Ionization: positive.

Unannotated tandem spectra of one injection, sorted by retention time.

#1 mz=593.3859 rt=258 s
593.389, 100
591.349, 13
591.309, 14
590.396, 3
590.321, 6
576.321, 3
573.335, 5
479.264, 3
473.257, 3
451.219, 4
426.673, 3
383.217, 3
379.208, 3
369.190, 3
323.185, 3
315.196, 3
294.173, 2
293.135, 4
275.189, 3
267.154, 3
227.129, 3
210.087, 3
209.161, 3
199.103, 3
193.099, 3
183.100, 4
149.103, 3
95.090, 3

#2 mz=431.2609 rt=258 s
431.259, 100
429.267, 8
429.232, 5
428.725, 4
415.254, 7
414.285, 4
398.234, 5
397.223, 5
396.285, 7
395.278, 8
389.299, 7
381.221, 4
374.207, 6
371.234, 6
345.111, 7
317.168, 8
310.151, 5
299.204, 5
295.190, 6
291.197, 6
277.142, 6
254.132, 4
235.144, 4
219.137, 7
207.145, 4
191.124, 5
189.133, 5
147.118, 6

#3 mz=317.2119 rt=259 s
317.208, 100
315.168, 9
306.141, 8
301.201, 8
300.252, 6
299.202, 17
283.155, 6
271.204, 13
259.104, 6
255.206, 6
253.197, 21
249.103, 7
243.133, 8
236.139, 6
220.103, 7
215.144, 8
211.133, 8
207.052, 7
201.154, 7
189.126, 10
171.109, 9
161.133, 7
155.070, 9
149.097, 11
139.110, 9
131.085, 6
123.118, 16
121.066, 8

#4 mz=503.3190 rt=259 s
503.318, 100
501.280, 5
501.236, 5
483.343, 5
483.231, 2
482.271, 3
467.285, 3
466.275, 3
449.307, 3
381.302, 3
300.151, 3
294.159, 2
265.085, 3
255.161, 3
249.139, 4
227.131, 3
219.113, 3
195.093, 4
190.094, 3
181.121, 3
175.128, 3
163.108, 3
143.106, 4
139.076, 3
125.062, 3
115.076, 3
99.082, 5
97.101, 3

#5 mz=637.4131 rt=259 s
637.412, 100
635.376, 22
634.347, 4
619.346, 3
599.372, 3
599.315, 4
577.337, 4
519.310, 3
466.235, 3
458.316, 3
367.147, 4
353.212, 4
352.218, 3
351.210, 3
349.195, 5
335.181, 4
333.166, 4
327.156, 3
305.213, 3
305.168, 3
302.154, 3
245.141, 4
241.083, 4
239.115, 3
206.114, 3
143.109, 4
123.042, 3
99.043, 4

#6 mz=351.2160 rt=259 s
351.212, 100
349.198, 33
333.212, 10
318.216, 4
303.266, 5
289.182, 5
275.168, 5
263.104, 4
231.021, 5
225.105, 5
221.157, 8
220.100, 5
217.115, 5
213.061, 5
209.120, 9
196.031, 4
195.123, 4
193.003, 4
180.104, 5
175.115, 5
165.121, 4
161.094, 8
155.080, 4
144.096, 4
127.059, 6
109.098, 5
99.043, 13
93.069, 5

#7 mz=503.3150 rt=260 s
503.317, 100
501.285, 5
485.315, 3
485.276, 4
469.337, 4
469.234, 3
453.293, 4
413.288, 3
409.189, 3
333.209, 3
317.171, 5
265.195, 4
263.131, 3
245.138, 3
227.164, 4
211.064, 3
209.149, 3
193.085, 4
175.132, 4
164.078, 3
153.091, 3
149.134, 4
141.093, 4
137.095, 3
112.087, 3
109.101, 4
107.084, 3
93.069, 4

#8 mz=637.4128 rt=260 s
637.416, 100
635.380, 27
635.344, 11
635.300, 5
635.234, 3
634.362, 5
634.314, 5
620.553, 3
601.387, 4
581.307, 3
459.304, 3
443.232, 6
413.217, 3
411.220, 3
393.155, 3
387.214, 3
335.174, 3
309.206, 3
283.174, 3
245.139, 3
233.123, 3
227.128, 3
221.057, 3
147.113, 3
139.047, 3
132.091, 3
129.089, 3
125.062, 3

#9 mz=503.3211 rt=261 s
503.319, 100
501.283, 11
501.241, 9
500.289, 5
487.318, 5
486.361, 4
486.301, 4
469.322, 4
469.244, 5
349.189, 4
345.127, 5
299.154, 10
294.178, 4
291.149, 4
266.069, 4
231.101, 5
195.101, 5
183.149, 4
174.098, 5
171.111, 5
151.111, 6
145.100, 6
136.127, 4
125.094, 7
109.103, 5
109.065, 4
95.090, 4
91.039, 4

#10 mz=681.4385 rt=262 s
681.439, 100
679.396, 14
679.379, 14
679.295, 4
678.400, 6
661.345, 3
651.437, 3
608.265, 3
549.207, 3
494.299, 4
477.231, 4
457.256, 3
409.109, 4
398.223, 4
384.656, 3
383.291, 3
363.154, 3
352.175, 3
349.197, 3
332.191, 4
325.237, 4
227.126, 7
215.113, 3
181.084, 4
172.073, 3
165.092, 3
137.101, 3
103.058, 3

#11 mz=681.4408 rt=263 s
681.439, 100
679.390, 36
678.378, 18
678.287, 8
665.378, 14
654.411, 7
562.318, 8
531.314, 8
461.709, 7
454.705, 7
422.183, 7
407.136, 7
402.207, 7
392.146, 9
380.201, 7
376.204, 7
369.133, 7
367.174, 7
354.201, 8
321.200, 10
317.131, 8
316.304, 7
281.134, 7
245.153, 7
183.112, 12
179.144, 7
178.091, 10
174.072, 7

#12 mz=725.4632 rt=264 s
725.466, 100
723.447, 6
723.388, 9
722.523, 6
722.411, 13
722.339, 6
708.346, 7
669.235, 6
635.298, 6
560.199, 6
547.291, 7
535.319, 6
530.252, 7
503.357, 6
448.235, 6
431.236, 8
419.165, 8
392.257, 5
389.134, 6
381.095, 5
380.190, 6
355.868, 6
351.213, 5
291.160, 7
184.076, 18
183.117, 5
178.077, 7
165.125, 7

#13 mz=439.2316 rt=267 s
439.232, 100
437.287, 9
437.250, 15
437.214, 9
436.280, 13
423.122, 7
421.272, 5
418.268, 6
397.108, 5
387.219, 5
313.119, 5
312.127, 29
294.117, 13
285.025, 7
262.144, 7
249.146, 6
246.149, 6
245.136, 11
235.193, 4
233.139, 14
223.135, 6
217.100, 4
183.109, 5
182.118, 4
139.111, 12
130.067, 6
99.045, 5
97.066, 4

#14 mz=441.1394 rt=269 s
439.230, 100
438.270, 5
424.134, 5
423.127, 12
407.311, 4
407.247, 5
397.113, 5
379.099, 5
312.127, 10
304.153, 5
295.113, 9
294.115, 29
285.165, 5
285.022, 6
267.117, 6
262.137, 11
246.147, 4
227.133, 4
220.134, 7
211.134, 5
169.086, 5
163.052, 5
156.016, 5
139.111, 11
130.050, 5
123.083, 7
121.026, 5
99.046, 5

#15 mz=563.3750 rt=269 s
563.370, 100
561.338, 57
560.329, 8
560.300, 4
549.268, 3
545.343, 4
543.327, 4
527.328, 4
505.319, 7
503.291, 6
491.273, 5
447.278, 5
403.236, 3
401.218, 3
367.247, 3
357.232, 3
357.158, 4
337.720, 4
333.205, 3
331.149, 3
254.172, 4
251.121, 6
227.127, 3
221.115, 5
209.117, 3
179.107, 4
145.028, 4
137.058, 3

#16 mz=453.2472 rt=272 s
453.247, 100
451.264, 62
436.279, 15
415.296, 7
393.222, 10
347.200, 9
333.174, 10
312.190, 8
283.162, 7
279.072, 7
267.129, 8
243.158, 7
243.128, 7
237.163, 6
227.129, 7
209.261, 7
209.127, 7
202.096, 7
195.082, 6
184.073, 7
183.086, 8
156.012, 9
155.109, 12
144.090, 7
139.072, 6
123.033, 10
121.100, 13
93.069, 7

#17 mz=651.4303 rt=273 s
651.422, 100
649.367, 15
649.294, 10
648.389, 4
648.349, 5
631.369, 4
619.352, 4
618.422, 3
613.386, 3
613.325, 5
563.355, 4
449.218, 3
419.203, 5
370.151, 3
357.204, 4
333.170, 5
263.131, 3
255.079, 3
251.125, 3
227.128, 3
207.103, 3
181.046, 3
179.070, 4
169.104, 3
155.108, 3
149.099, 5
125.095, 3
97.031, 3

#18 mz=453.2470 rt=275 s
453.246, 100
451.263, 21
437.253, 3
436.218, 4
433.298, 3
433.263, 3
419.297, 4
419.242, 3
417.227, 3
409.299, 3
361.217, 4
349.204, 3
293.168, 3
259.174, 3
257.144, 4
231.135, 3
227.127, 6
226.136, 3
221.117, 3
209.116, 4
207.139, 3
195.074, 4
181.077, 3
175.069, 3
171.100, 3
137.096, 4
125.093, 4
99.045, 4

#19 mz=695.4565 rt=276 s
695.453, 100
693.368, 16
692.392, 4
691.405, 4
667.864, 4
657.336, 5
639.339, 4
501.267, 4
494.731, 3
465.217, 3
390.213, 3
379.171, 3
365.189, 4
360.187, 3
353.694, 3
347.134, 3
342.242, 3
335.196, 5
335.105, 3
292.158, 4
267.159, 4
227.126, 5
206.157, 3
189.127, 4
184.077, 3
176.141, 3
143.079, 5
93.072, 3

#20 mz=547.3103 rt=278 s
547.317, 48
545.348, 76
545.315, 29
545.265, 21
531.320, 15
530.309, 23
529.302, 100
511.341, 14
511.288, 50
415.234, 30
401.215, 17
387.207, 32
373.211, 20
369.233, 19
360.209, 15
359.208, 74
355.212, 19
341.192, 38
245.139, 89
227.129, 83
217.106, 14
207.141, 14
171.101, 34
157.088, 24
143.105, 22
139.071, 16
125.097, 25
125.058, 19

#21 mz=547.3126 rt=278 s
545.347, 100
545.278, 28
530.302, 31
529.294, 73
512.294, 40
511.288, 36
415.226, 40
387.240, 71
387.204, 37
373.222, 22
369.224, 41
361.199, 22
359.207, 48
247.091, 23
245.141, 84
235.144, 26
232.127, 21
231.129, 43
229.073, 22
227.127, 69
209.147, 21
199.131, 22
193.090, 25
189.111, 32
161.095, 20
143.108, 40
97.065, 36
91.056, 27

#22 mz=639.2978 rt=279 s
639.298, 100
637.400, 29
637.329, 35
636.431, 10
636.368, 29
620.308, 7
618.382, 8
538.952, 7
527.292, 7
519.300, 10
506.297, 7
457.341, 7
451.192, 8
437.211, 7
413.246, 7
397.221, 7
397.195, 7
336.229, 6
329.176, 7
309.170, 7
267.155, 6
228.067, 7
227.127, 8
221.122, 7
210.110, 6
163.114, 7
143.105, 11
139.074, 8

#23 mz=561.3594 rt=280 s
561.358, 100
559.323, 16
558.323, 5
545.355, 3
542.329, 3
541.381, 3
541.306, 5
523.363, 3
463.257, 3
447.266, 5
445.256, 5
421.257, 3
397.234, 3
369.209, 2
355.216, 2
335.217, 5
295.191, 2
290.191, 2
253.143, 2
245.126, 2
245.072, 3
227.128, 6
165.090, 3
155.071, 5
133.098, 4
131.087, 2
129.088, 2
120.086, 2

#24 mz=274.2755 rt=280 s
274.274, 100
257.263, 2
256.270, 5
256.141, 3
255.134, 2
245.201, 3
245.067, 2
230.214, 2
229.064, 2
212.231, 3
204.002, 3
195.122, 3
189.126, 2
183.117, 3
181.090, 2
174.094, 3
157.093, 3
153.089, 2
149.066, 3
147.117, 4
145.102, 3
121.108, 5
107.084, 3
106.088, 3
95.086, 3
94.017, 3
85.063, 3
81.070, 6

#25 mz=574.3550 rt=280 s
572.401, 49
572.292, 75
571.303, 46
557.332, 63
555.348, 36
521.358, 40
446.269, 39
401.212, 46
399.197, 43
387.241, 71
371.247, 37
335.182, 34
333.178, 38
325.220, 36
277.184, 34
273.181, 34
227.131, 83
227.063, 41
209.154, 41
171.085, 44
170.116, 43
149.097, 40
125.095, 100
125.062, 42
121.101, 40
121.062, 49
109.066, 44
101.059, 85

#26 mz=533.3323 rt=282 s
531.346, 33
531.298, 44
531.247, 22
530.298, 13
518.320, 42
517.309, 21
516.324, 34
515.320, 100
498.327, 15
497.308, 53
405.260, 14
393.231, 17
388.243, 13
387.237, 62
374.227, 30
373.222, 100
369.231, 19
359.241, 21
355.209, 56
347.225, 15
345.226, 30
245.139, 18
227.127, 39
184.075, 41
157.084, 26
143.106, 28
139.078, 16
125.096, 50

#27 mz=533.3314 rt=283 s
531.357, 69
531.293, 100
530.282, 21
518.319, 35
517.319, 48
516.310, 22
515.325, 75
495.331, 24
417.224, 22
405.236, 23
393.220, 22
391.210, 22
387.237, 35
373.219, 42
291.213, 21
271.154, 28
267.123, 20
263.127, 26
259.162, 22
228.127, 21
227.128, 21
217.142, 19
195.105, 28
191.079, 20
184.075, 78
157.083, 19
117.067, 22
111.082, 26

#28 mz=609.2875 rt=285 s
609.287, 100
607.395, 5
607.341, 13
607.313, 12
607.256, 3
606.336, 7
592.313, 4
589.332, 3
588.339, 2
441.225, 2
435.208, 5
433.215, 2
423.196, 4
421.193, 5
413.220, 2
351.180, 3
335.219, 2
323.189, 2
299.151, 2
297.142, 2
245.139, 2
227.130, 2
209.084, 2
197.117, 4
197.081, 2
167.108, 2
143.104, 2
135.120, 2

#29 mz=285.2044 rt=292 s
285.203, 100
283.142, 4
268.225, 7
265.125, 5
262.137, 4
257.102, 6
251.191, 13
249.186, 5
240.123, 5
225.179, 5
223.209, 4
223.177, 4
216.080, 4
207.179, 4
195.095, 4
194.194, 5
193.106, 8
185.046, 5
168.080, 4
129.066, 8
127.105, 5
111.048, 5
109.100, 4
97.099, 5
96.088, 5
95.082, 6
84.959, 4
81.076, 5

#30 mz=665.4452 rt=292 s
665.443, 100
663.406, 17
663.337, 9
662.397, 8
662.325, 5
646.353, 3
629.404, 4
628.331, 3
547.352, 4
509.316, 3
493.238, 5
485.274, 3
480.230, 3
479.234, 6
475.252, 4
465.259, 3
423.198, 3
415.236, 3
389.207, 5
349.191, 3
335.223, 3
331.191, 3
327.191, 3
267.118, 3
227.127, 5
223.143, 3
184.074, 3
133.103, 3
